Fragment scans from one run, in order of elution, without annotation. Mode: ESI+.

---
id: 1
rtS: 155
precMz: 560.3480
mass: [119.085, 133.101, 187.149, 188.151, 189.164, 199.148, 217.160, 279.129, 281.159, 290.165, 291.127, 291.167, 293.174, 299.171, 309.139, 310.142, 327.148, 328.154, 345.160, 425.258, 425.759, 426.261]
int: [11, 4, 29, 4, 4, 9, 7, 6, 7, 100, 16, 6, 27, 6, 35, 6, 24, 4, 6, 70, 33, 10]

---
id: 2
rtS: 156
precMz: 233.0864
mass: [91.054, 107.085, 117.070, 118.076, 119.085, 128.062, 129.069, 131.083, 133.098, 134.979, 142.077, 143.086, 145.061, 145.101, 152.990, 157.101, 158.105, 171.000, 172.124, 187.150, 199.148, 217.158]
int: [21, 9, 16, 9, 46, 12, 14, 16, 11, 100, 16, 20, 9, 25, 69, 30, 10, 46, 19, 43, 19, 13]

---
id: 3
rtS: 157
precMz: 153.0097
mass: [74.932, 78.996, 87.927, 88.952, 97.006, 101.014, 104.996, 105.967, 108.990, 110.019, 118.016, 118.987, 120.031, 120.991, 122.969, 123.007, 124.987, 139.000, 140.981, 141.016, 141.989, 150.965]
int: [20, 90, 14, 14, 96, 41, 29, 14, 13, 13, 23, 13, 20, 21, 15, 54, 17, 14, 100, 61, 61, 14]

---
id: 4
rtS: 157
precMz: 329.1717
mass: [91.055, 105.069, 119.086, 123.114, 131.084, 144.094, 145.098, 155.095, 157.101, 172.911, 187.148, 199.065, 199.149, 253.121, 268.963, 273.118, 279.121, 281.101, 290.165, 291.122, 309.136, 310.145]
int: [19, 27, 82, 18, 30, 20, 23, 21, 33, 21, 100, 21, 31, 19, 19, 26, 27, 25, 65, 66, 55, 43]

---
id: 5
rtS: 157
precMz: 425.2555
mass: [131.046, 145.049, 145.101, 147.077, 157.104, 167.006, 171.117, 172.130, 187.148, 189.164, 199.074, 205.161, 259.088, 263.144, 290.165, 291.131, 297.134, 302.172, 309.141, 310.149, 327.146, 345.159]
int: [11, 11, 45, 12, 17, 11, 12, 18, 26, 17, 15, 12, 11, 11, 100, 10, 15, 14, 67, 13, 35, 15]

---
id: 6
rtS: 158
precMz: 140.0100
mass: [78.995, 80.993, 88.000, 88.989, 89.994, 96.988, 97.007, 99.003, 104.958, 107.001, 113.019, 120.983, 124.962, 125.967, 126.979, 127.002]
int: [37, 30, 27, 51, 10, 10, 72, 100, 5, 8, 6, 6, 27, 7, 7, 10]

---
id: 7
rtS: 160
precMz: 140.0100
mass: [78.993, 80.991, 87.999, 88.993, 90.990, 96.001, 97.006, 97.993, 99.004, 105.958, 109.979, 110.987, 117.013, 119.014, 122.951, 122.971, 124.965, 125.001]
int: [97, 68, 21, 17, 18, 23, 100, 20, 86, 19, 12, 12, 9, 18, 15, 18, 37, 34]

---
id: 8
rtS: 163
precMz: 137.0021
mass: [71.007, 77.986, 85.982, 86.004, 86.993, 87.929, 87.999, 88.913, 95.010, 95.998, 97.003, 99.006, 102.949, 104.014, 107.986, 108.008, 108.986, 114.011, 116.005, 116.117, 120.962, 125.014]
int: [4, 20, 3, 22, 55, 4, 5, 2, 100, 47, 7, 6, 3, 45, 2, 2, 3, 3, 19, 2, 2, 6]

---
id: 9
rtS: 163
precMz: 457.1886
mass: [79.020, 129.069, 131.086, 133.066, 141.072, 143.085, 152.061, 157.104, 165.055, 167.079, 185.096, 189.051, 199.113, 213.091, 217.103, 230.095, 231.097, 241.085, 245.119, 259.110, 291.125, 397.247]
int: [100, 11, 11, 8, 9, 9, 10, 24, 18, 16, 33, 11, 10, 29, 10, 13, 8, 9, 18, 8, 30, 14]

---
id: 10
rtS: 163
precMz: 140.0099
mass: [76.962, 78.995, 80.021, 80.989, 88.992, 96.995, 98.002, 98.968, 99.005, 104.958, 104.994, 106.992, 108.972, 122.967, 123.978, 124.968, 134.956]
int: [17, 19, 22, 36, 19, 34, 29, 37, 100, 14, 21, 42, 28, 23, 49, 15, 23]

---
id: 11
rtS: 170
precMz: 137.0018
mass: [69.987, 71.950, 76.996, 77.987, 86.003, 86.993, 87.034, 87.060, 87.927, 95.009, 95.055, 95.998, 97.002, 97.116, 99.003, 104.014, 106.998, 108.011, 109.983, 116.006, 117.002, 125.011]
int: [2, 3, 3, 14, 29, 55, 3, 3, 3, 100, 2, 56, 5, 2, 5, 34, 2, 2, 2, 8, 7, 4]

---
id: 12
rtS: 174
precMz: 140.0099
mass: [76.950, 78.998, 79.053, 80.025, 90.989, 97.007, 98.014, 99.001, 105.963, 107.964, 109.980, 119.002, 124.963, 124.998, 125.978, 126.043, 127.955, 135.055]
int: [15, 100, 17, 16, 19, 98, 19, 39, 12, 14, 14, 25, 28, 17, 9, 18, 22, 7]

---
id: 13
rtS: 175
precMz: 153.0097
mass: [74.929, 78.995, 79.021, 88.993, 92.948, 97.007, 101.012, 104.961, 104.997, 106.972, 110.015, 123.009, 125.953, 137.929, 138.955, 140.978, 141.012, 141.128, 141.985, 143.987]
int: [3, 34, 14, 5, 7, 100, 13, 4, 13, 3, 4, 29, 3, 6, 3, 25, 9, 7, 13, 7]

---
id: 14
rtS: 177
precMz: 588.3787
mass: [119.085, 133.101, 157.102, 187.148, 189.164, 199.149, 217.158, 279.126, 288.166, 291.126, 304.180, 304.682, 305.181, 307.188, 309.136, 313.186, 327.148, 341.166, 359.176, 446.281, 446.780, 447.282]
int: [21, 10, 10, 53, 11, 13, 12, 13, 9, 21, 98, 39, 10, 91, 47, 11, 22, 10, 14, 100, 55, 13]

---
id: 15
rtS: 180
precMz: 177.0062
mass: [76.997, 77.990, 86.003, 86.994, 87.998, 91.054, 95.009, 96.007, 104.014, 105.012, 107.003, 108.996, 109.988, 116.006, 117.005, 118.001, 119.990, 120.965, 125.011, 126.009, 146.008, 147.006]
int: [5, 11, 45, 15, 8, 3, 100, 40, 59, 14, 6, 14, 4, 20, 16, 15, 5, 5, 24, 10, 5, 12]

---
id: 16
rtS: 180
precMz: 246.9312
mass: [90.901, 105.070, 108.913, 117.914, 118.911, 125.001, 125.973, 140.997, 141.067, 143.011, 143.982, 144.014, 153.893, 159.007, 168.918, 168.989, 171.904, 186.930, 187.001, 187.928, 189.917, 204.938]
int: [16, 8, 10, 6, 16, 21, 13, 16, 6, 42, 28, 8, 48, 100, 45, 12, 79, 65, 59, 6, 17, 8]

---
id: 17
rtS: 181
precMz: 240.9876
mass: [84.938, 84.958, 95.084, 99.080, 102.969, 107.094, 116.975, 120.980, 128.064, 133.077, 134.978, 135.921, 146.040, 147.909, 152.985, 157.103, 162.971, 170.067, 171.002, 171.047, 180.984, 198.995]
int: [5, 100, 5, 4, 13, 6, 5, 18, 7, 6, 11, 5, 4, 7, 9, 4, 20, 5, 9, 7, 32, 23]

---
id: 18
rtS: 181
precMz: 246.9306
mass: [80.994, 87.903, 90.904, 109.977, 125.001, 125.965, 126.922, 127.996, 140.993, 143.011, 143.081, 143.982, 153.894, 159.007, 168.917, 168.992, 169.920, 171.904, 172.903, 186.927, 187.001, 189.913]
int: [5, 7, 16, 6, 20, 9, 9, 6, 5, 46, 8, 17, 56, 100, 36, 31, 7, 80, 8, 83, 55, 22]

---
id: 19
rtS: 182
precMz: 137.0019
mass: [77.989, 78.992, 79.019, 86.004, 86.092, 86.993, 87.065, 87.932, 87.998, 89.981, 94.976, 95.009, 95.999, 96.991, 97.008, 99.005, 104.014, 105.011, 107.991, 116.005, 118.997, 125.011]
int: [14, 5, 2, 26, 3, 70, 3, 4, 8, 3, 3, 100, 81, 8, 12, 7, 64, 5, 4, 23, 4, 15]

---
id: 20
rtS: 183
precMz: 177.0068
mass: [76.999, 79.019, 86.003, 86.978, 86.997, 87.995, 95.009, 96.005, 97.004, 104.014, 105.012, 106.011, 108.994, 116.005, 117.004, 118.000, 120.004, 125.011, 126.009, 137.007, 146.009, 147.006]
int: [3, 3, 30, 3, 10, 4, 100, 25, 10, 45, 9, 4, 7, 22, 16, 10, 3, 10, 9, 3, 4, 7]

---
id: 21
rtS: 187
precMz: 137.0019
mass: [77.988, 86.005, 86.992, 87.929, 87.994, 94.056, 94.956, 95.008, 95.999, 97.004, 101.006, 102.951, 103.923, 104.015, 107.005, 116.005, 125.010]
int: [32, 31, 57, 5, 3, 5, 3, 100, 94, 4, 3, 2, 2, 42, 15, 22, 4]

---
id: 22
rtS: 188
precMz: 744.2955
mass: [95.084, 109.102, 121.101, 135.115, 149.136, 165.053, 219.021, 237.030, 279.038, 335.029, 361.049, 377.039, 405.317, 423.329, 435.332, 499.096, 513.359, 513.379, 527.087, 659.137, 660.145, 661.144]
int: [7, 11, 12, 7, 7, 8, 14, 14, 20, 7, 14, 7, 10, 14, 15, 7, 8, 8, 8, 100, 29, 6]

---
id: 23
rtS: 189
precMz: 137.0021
mass: [77.937, 77.986, 80.017, 82.004, 86.003, 86.047, 86.967, 86.992, 87.997, 91.998, 95.009, 95.997, 97.003, 102.952, 104.013, 108.997, 109.988, 116.005, 117.999, 118.944, 120.967, 125.013]
int: [3, 21, 3, 3, 23, 3, 3, 62, 5, 2, 100, 51, 11, 5, 40, 2, 2, 16, 4, 3, 4, 7]

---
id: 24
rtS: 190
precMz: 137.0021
mass: [74.011, 77.989, 78.992, 85.971, 86.003, 86.111, 86.992, 87.999, 89.985, 90.948, 95.010, 95.998, 97.000, 99.004, 99.972, 100.982, 104.013, 107.990, 108.010, 112.092, 116.006, 118.994]
int: [3, 20, 7, 3, 19, 5, 53, 6, 6, 3, 100, 92, 18, 6, 3, 3, 44, 6, 4, 5, 15, 3]

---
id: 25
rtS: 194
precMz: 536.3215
mass: [93.070, 95.048, 107.086, 111.082, 121.064, 121.099, 123.080, 133.101, 145.103, 149.099, 151.078, 159.116, 165.054, 167.070, 175.112, 183.111, 184.071, 215.148, 255.123, 355.124, 359.184, 377.205]
int: [38, 34, 36, 35, 37, 36, 100, 43, 47, 44, 59, 53, 49, 51, 49, 37, 78, 61, 58, 35, 46, 45]

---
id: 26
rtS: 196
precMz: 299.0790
mass: [105.042, 107.051, 122.035, 134.981, 145.064, 145.976, 165.054, 166.056, 179.004, 201.043, 205.026, 211.081, 221.049, 229.117, 238.018, 244.060, 248.973, 251.051, 257.072, 259.068, 277.074, 295.084]
int: [8, 6, 25, 5, 5, 5, 100, 6, 5, 5, 5, 6, 4, 4, 11, 7, 5, 5, 4, 8, 7, 12]

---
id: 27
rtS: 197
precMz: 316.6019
mass: [84.955, 122.036, 134.995, 141.016, 150.034, 163.030, 165.055, 166.057, 166.995, 168.046, 173.088, 181.037, 199.025, 215.021, 225.041, 231.053, 243.059, 267.095, 277.089, 279.092, 285.046, 295.085]
int: [8, 11, 9, 7, 8, 8, 100, 9, 11, 9, 8, 9, 11, 8, 29, 9, 9, 11, 7, 9, 10, 18]

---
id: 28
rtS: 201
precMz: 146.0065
mass: [70.959, 71.929, 73.938, 86.000, 90.946, 95.009, 95.991, 97.003, 104.015, 105.916, 106.926, 106.981, 108.959, 116.909, 117.969, 118.123, 118.925, 120.002, 134.920, 135.919, 136.913, 138.969]
int: [26, 45, 19, 36, 49, 100, 34, 19, 48, 20, 42, 52, 28, 65, 26, 21, 40, 29, 72, 51, 25, 21]

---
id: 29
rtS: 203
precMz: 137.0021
mass: [75.975, 76.996, 77.987, 79.020, 80.012, 81.993, 86.004, 86.992, 88.001, 88.986, 92.892, 94.986, 95.009, 95.998, 97.001, 101.009, 104.012, 109.988, 113.019, 115.054, 116.003, 125.010]
int: [4, 7, 8, 2, 3, 3, 20, 55, 5, 3, 3, 3, 100, 62, 16, 3, 37, 2, 3, 4, 7, 8]

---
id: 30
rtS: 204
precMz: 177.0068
mass: [76.997, 77.992, 86.003, 86.995, 87.997, 91.054, 95.009, 95.110, 96.006, 97.003, 104.014, 105.012, 106.011, 107.000, 108.993, 116.005, 117.004, 118.001, 125.011, 126.008, 146.008, 147.006]
int: [4, 3, 30, 7, 10, 5, 100, 3, 32, 14, 66, 9, 3, 6, 6, 34, 16, 7, 19, 7, 8, 11]

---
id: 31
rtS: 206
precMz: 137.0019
mass: [76.872, 76.977, 76.995, 77.988, 79.994, 86.003, 86.992, 87.929, 92.891, 95.009, 95.950, 95.998, 100.980, 102.951, 104.015, 105.006, 108.010, 109.987, 116.004, 117.004, 118.994, 125.012]
int: [7, 5, 4, 30, 4, 42, 67, 7, 5, 100, 5, 62, 7, 11, 40, 5, 10, 5, 21, 5, 4, 10]

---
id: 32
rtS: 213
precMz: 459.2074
mass: [85.033, 98.973, 134.980, 142.999, 152.994, 161.013, 165.010, 170.997, 176.989, 179.027, 185.013, 203.022, 207.001, 214.054, 221.031, 223.030, 241.048, 263.029, 269.186, 413.304, 420.214, 429.205]
int: [31, 26, 97, 47, 24, 68, 30, 26, 29, 37, 67, 52, 65, 38, 39, 49, 26, 100, 29, 44, 26, 80]

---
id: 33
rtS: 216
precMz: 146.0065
mass: [70.951, 72.921, 86.992, 88.912, 88.967, 88.993, 90.943, 101.941, 106.977, 108.958, 116.004, 116.907, 123.928, 124.993, 129.949, 134.918, 135.923]
int: [30, 22, 37, 34, 30, 15, 21, 30, 35, 28, 75, 52, 34, 44, 35, 100, 56]

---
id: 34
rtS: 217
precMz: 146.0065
mass: [76.995, 77.985, 78.994, 86.003, 86.975, 86.991, 87.990, 88.914, 88.968, 90.947, 91.955, 94.977, 95.010, 95.998, 97.004, 98.960, 104.013, 108.016, 115.977, 117.973, 125.011, 136.918]
int: [8, 18, 8, 29, 10, 75, 9, 10, 7, 26, 7, 7, 100, 9, 19, 9, 48, 8, 9, 9, 7, 14]

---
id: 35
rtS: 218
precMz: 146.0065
mass: [70.959, 72.938, 77.986, 78.011, 86.003, 86.992, 94.984, 95.008, 95.998, 100.941, 103.052, 103.989, 104.012, 108.959, 116.904, 117.070, 125.009, 125.989, 133.944, 134.919, 136.916, 136.959]
int: [6, 6, 11, 14, 7, 39, 6, 100, 21, 8, 10, 7, 34, 28, 6, 8, 7, 9, 6, 11, 8, 8]

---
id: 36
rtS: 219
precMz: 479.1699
mass: [93.070, 95.013, 105.034, 105.068, 106.035, 107.083, 119.085, 137.096, 142.068, 147.121, 151.078, 159.113, 199.112, 202.131, 245.082, 301.018, 349.106, 369.176]
int: [3, 43, 100, 3, 6, 3, 3, 2, 3, 3, 3, 2, 2, 2, 21, 2, 2, 5]

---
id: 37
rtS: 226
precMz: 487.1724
mass: [95.013, 96.016, 105.033, 106.074, 143.087, 161.100, 165.073, 170.076, 188.902, 189.080, 194.109, 213.130, 231.141, 232.062, 252.767, 274.785, 291.060, 365.138, 366.140, 383.148, 457.239, 487.175]
int: [8, 1, 2, 1, 1, 1, 1, 1, 1, 1, 1, 1, 1, 1, 1, 1, 1, 30, 6, 2, 1, 100]

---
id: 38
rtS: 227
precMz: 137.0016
mass: [71.928, 77.983, 86.002, 86.991, 89.978, 95.008, 95.998, 96.108, 96.995, 100.989, 104.016, 107.025, 108.978, 115.989, 116.007, 116.033, 116.074, 118.946, 118.991, 125.010]
int: [9, 15, 25, 96, 9, 100, 95, 7, 9, 7, 53, 3, 7, 7, 34, 9, 4, 3, 5, 11]

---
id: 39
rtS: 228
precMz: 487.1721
mass: [91.059, 99.089, 105.032, 117.033, 123.078, 129.064, 158.074, 172.990, 173.133, 195.076, 196.145, 202.090, 227.975, 241.072, 252.133, 261.001, 319.052, 350.196, 365.135, 399.158, 455.123, 487.174]
int: [10, 11, 12, 6, 7, 8, 7, 6, 9, 6, 7, 11, 6, 8, 7, 11, 9, 7, 42, 7, 6, 100]

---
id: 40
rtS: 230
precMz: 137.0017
mass: [76.998, 77.988, 80.016, 86.003, 86.991, 87.928, 88.002, 91.021, 95.009, 95.997, 97.001, 101.122, 104.014, 108.141, 116.008]
int: [5, 28, 4, 14, 39, 4, 7, 6, 100, 71, 10, 4, 27, 6, 23]

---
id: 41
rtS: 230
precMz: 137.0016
mass: [70.936, 74.931, 76.996, 77.973, 77.986, 83.018, 86.003, 86.991, 87.921, 94.987, 95.009, 95.999, 99.009, 104.013, 108.008, 108.138, 109.985, 118.031, 118.921, 125.013]
int: [3, 4, 7, 5, 6, 9, 31, 100, 3, 3, 78, 90, 8, 50, 6, 6, 5, 5, 6, 6]

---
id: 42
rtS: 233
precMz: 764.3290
mass: [97.051, 111.046, 137.062, 143.073, 153.055, 154.071, 165.067, 199.072, 213.089, 227.023, 231.102, 264.115, 285.014, 299.083, 387.142, 388.141, 399.176, 573.259, 659.277, 675.277, 686.265, 764.336]
int: [5, 7, 5, 5, 5, 5, 5, 6, 5, 6, 5, 5, 6, 15, 9, 7, 9, 5, 5, 9, 5, 100]

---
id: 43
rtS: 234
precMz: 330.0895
mass: [114.010, 117.060, 125.022, 130.066, 131.071, 138.009, 141.073, 154.065, 155.071, 165.034, 166.042, 168.083, 177.055, 178.075, 179.070, 189.064, 190.042, 196.075, 204.085, 206.101, 217.088, 218.096]
int: [70, 14, 36, 24, 15, 23, 14, 100, 27, 27, 12, 14, 28, 13, 14, 16, 21, 24, 17, 12, 22, 38]

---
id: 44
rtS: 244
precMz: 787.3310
mass: [79.020, 133.065, 143.083, 154.079, 155.086, 157.101, 167.086, 169.103, 179.087, 185.096, 187.111, 195.080, 197.096, 213.090, 215.108, 225.091, 231.101, 241.086, 243.102, 244.104, 259.096, 261.111]
int: [28, 11, 16, 12, 12, 16, 29, 50, 12, 26, 14, 13, 48, 52, 24, 12, 16, 22, 100, 14, 54, 29]

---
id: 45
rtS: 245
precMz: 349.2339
mass: [85.096, 116.964, 119.085, 130.082, 146.943, 150.947, 151.935, 167.006, 168.983, 170.903, 190.996, 199.020, 213.091, 225.147, 229.066, 265.178, 270.315, 271.320, 349.234]
int: [4, 2, 4, 5, 3, 2, 2, 3, 5, 4, 4, 6, 3, 3, 2, 2, 8, 26, 100]

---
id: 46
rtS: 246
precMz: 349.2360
mass: [85.100, 120.080, 136.973, 148.937, 157.063, 165.989, 172.994, 189.053, 211.024, 263.101, 270.315, 271.321, 331.266, 349.240]
int: [8, 3, 2, 4, 3, 4, 6, 3, 2, 6, 11, 4, 2, 100]

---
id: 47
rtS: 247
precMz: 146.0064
mass: [69.932, 70.956, 71.949, 76.998, 86.994, 88.970, 90.953, 92.949, 94.976, 95.010, 95.997, 104.013, 107.977, 116.006, 116.994, 121.965, 124.965]
int: [14, 12, 11, 17, 25, 15, 14, 11, 17, 100, 82, 45, 8, 17, 17, 12, 12]

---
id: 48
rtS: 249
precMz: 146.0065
mass: [71.937, 77.985, 86.004, 88.966, 93.053, 95.009, 95.997, 103.953, 104.014, 107.921, 116.004, 118.961, 131.956, 133.925, 134.919]
int: [14, 25, 17, 9, 13, 100, 68, 10, 99, 14, 8, 20, 7, 20, 10]

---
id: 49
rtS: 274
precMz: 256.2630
mass: [79.020, 88.075, 118.852, 133.959, 149.945, 151.962, 158.993, 160.954, 162.942, 166.983, 172.174, 172.922, 178.939, 188.021, 190.967, 212.890, 213.098, 214.131, 218.960, 221.007, 231.883, 256.265]
int: [19, 6, 4, 5, 15, 9, 5, 4, 6, 13, 5, 8, 8, 4, 6, 5, 7, 5, 6, 4, 11, 100]

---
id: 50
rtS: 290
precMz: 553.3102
mass: [79.019, 147.116, 175.009, 225.045, 251.047, 252.054, 299.065, 307.109, 308.117, 355.069, 363.172, 364.177, 419.236, 420.236, 475.297, 476.303]
int: [6, 10, 5, 3, 100, 7, 3, 49, 8, 3, 89, 15, 69, 9, 29, 7]

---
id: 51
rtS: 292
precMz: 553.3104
mass: [79.021, 91.058, 147.116, 175.015, 225.047, 250.990, 251.047, 252.051, 253.063, 307.111, 308.114, 325.117, 355.064, 363.172, 364.178, 383.170, 384.193, 419.236, 420.150, 420.236, 475.296, 476.301]
int: [3, 4, 7, 3, 3, 3, 88, 6, 3, 55, 6, 3, 3, 100, 14, 3, 6, 56, 3, 6, 29, 5]

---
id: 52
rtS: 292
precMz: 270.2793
mass: [71.014, 79.022, 145.059, 188.929, 191.954, 265.079, 270.280]
int: [15, 9, 7, 11, 9, 7, 100]

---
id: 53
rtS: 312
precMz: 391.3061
mass: [75.026, 77.003, 78.987, 79.019, 79.056, 95.017, 97.047, 103.058, 107.056, 117.071, 122.944, 123.077, 127.096, 132.050, 149.024, 203.185, 271.839, 297.877, 313.297, 343.880, 373.821, 391.306]
int: [1, 2, 1, 5, 1, 1, 2, 1, 1, 2, 1, 1, 1, 1, 10, 1, 1, 1, 1, 1, 1, 100]

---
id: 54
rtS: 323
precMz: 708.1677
mass: [178.120, 225.040, 227.045, 228.042, 264.849, 287.168, 299.090, 301.056, 302.049, 345.035, 356.966, 359.064, 360.016, 375.058, 382.306, 431.103, 433.120, 434.057, 452.084, 639.353, 655.352, 708.171]
int: [1, 2, 1, 2, 1, 2, 2, 2, 1, 1, 1, 1, 1, 1, 1, 1, 1, 1, 1, 1, 2, 100]

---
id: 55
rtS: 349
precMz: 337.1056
mass: [122.943, 132.989, 152.951, 154.128, 164.989, 166.996, 197.960, 203.017, 205.085, 240.262, 252.903, 258.259, 276.978, 278.144, 288.016, 290.841, 310.134, 337.104]
int: [14, 23, 28, 8, 8, 10, 6, 9, 10, 9, 14, 6, 11, 6, 7, 6, 11, 100]

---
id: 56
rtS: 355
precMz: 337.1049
mass: [138.936, 149.018, 152.901, 155.956, 155.990, 162.950, 164.990, 165.091, 165.164, 169.017, 170.959, 173.013, 173.994, 177.087, 180.867, 189.004, 199.141, 200.975, 218.958, 231.064, 261.136, 337.106]
int: [6, 6, 8, 9, 5, 5, 10, 7, 10, 11, 10, 7, 8, 9, 6, 6, 6, 6, 8, 7, 6, 100]

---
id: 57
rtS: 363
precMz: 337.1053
mass: [115.961, 116.975, 124.937, 152.949, 153.995, 154.970, 157.982, 168.975, 182.983, 184.885, 197.967, 201.005, 212.963, 222.914, 223.103, 234.010, 295.101, 296.329, 303.796, 320.157]
int: [39, 24, 36, 51, 25, 52, 22, 28, 28, 100, 25, 44, 22, 15, 21, 36, 47, 17, 74, 20]

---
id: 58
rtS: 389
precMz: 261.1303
mass: [78.046, 79.017, 104.912, 105.049, 105.067, 106.928, 126.961, 133.974, 140.932, 145.071, 147.041, 147.081, 154.949, 156.965, 164.960, 170.993, 179.072, 194.009, 220.172, 230.879, 233.897, 261.133]
int: [7, 14, 5, 7, 9, 6, 11, 6, 6, 13, 5, 8, 6, 10, 8, 32, 7, 20, 6, 8, 8, 100]

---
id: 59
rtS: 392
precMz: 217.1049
mass: [80.929, 80.946, 90.977, 94.899, 134.934, 135.054, 135.965, 153.938, 154.952, 157.098, 158.963, 166.994, 175.073, 217.106]
int: [10, 19, 6, 9, 7, 11, 7, 12, 6, 7, 9, 5, 10, 100]

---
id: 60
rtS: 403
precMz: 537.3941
mass: [80.946, 111.044, 158.965, 162.996, 191.965, 214.167, 226.898, 235.052, 236.822, 281.300, 282.280, 283.244, 283.282, 299.302, 300.303, 303.157, 334.802, 340.780, 402.946, 454.967, 486.809, 537.400]
int: [1, 1, 2, 2, 1, 1, 3, 1, 1, 1, 14, 1, 1, 4, 2, 1, 2, 1, 1, 2, 1, 100]

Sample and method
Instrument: Maxis II HD Bruker q-TOF
Run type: standard
Title: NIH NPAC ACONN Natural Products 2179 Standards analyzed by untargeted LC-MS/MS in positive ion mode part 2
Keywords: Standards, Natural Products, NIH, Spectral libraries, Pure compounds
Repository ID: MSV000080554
